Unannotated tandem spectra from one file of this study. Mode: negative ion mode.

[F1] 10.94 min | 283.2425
     mass    Height
  91.9829      0.06
 136.0241      0.05
 148.0816      0.05
 210.8967      0.05
 283.2450      1.00

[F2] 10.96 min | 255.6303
     mass    Height
  96.9609      0.07
 255.6304      1.00

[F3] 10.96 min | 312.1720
     mass    Height
 155.8822      0.01
 180.9836      0.01
 183.0124      0.01
 184.0149      0.01
 200.9400      0.01
 221.8100      0.01
 252.1158      0.01
 253.1103      0.01
 297.7328      0.01
 312.1720      1.00

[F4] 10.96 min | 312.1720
     mass    Height
 155.8822      0.01
 180.9836      0.01
 183.0124      0.01
 184.0149      0.01
 200.9400      0.01
 221.8100      0.01
 252.1158      0.01
 253.1103      0.01
 297.7328      0.01
 312.1720      1.00

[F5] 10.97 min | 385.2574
     mass    Height
 104.0217      0.14
 105.0177      0.82
 279.2333      1.00
 280.2371      0.12
 303.2335      0.28

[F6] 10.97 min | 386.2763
     mass    Height
  75.0909      0.02
  89.1066      0.02
  94.9537      0.02
 104.0215      0.62
 105.0175      0.36
 141.0167      0.03
 266.1589      0.02
 281.2484      1.00
 282.2526      0.04

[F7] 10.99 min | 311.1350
     mass    Height
 183.0117      0.95
 251.1138      1.00

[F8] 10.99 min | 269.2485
     mass    Height
 269.2484      1.00

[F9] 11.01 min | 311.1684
     mass    Height
 183.0114      0.02
 251.1140      0.02
 311.1685      1.00

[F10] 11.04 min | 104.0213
     mass    Height
  76.1153      0.69
  86.0107      0.85
  92.1364      0.98
  99.7872      1.00

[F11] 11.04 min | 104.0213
     mass    Height
  76.1153      0.69
  86.0107      0.85
  92.1364      0.98
  99.7872      1.00

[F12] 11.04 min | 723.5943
     mass    Height
 283.2639      1.00
 284.2672      0.10
 723.5956      0.14
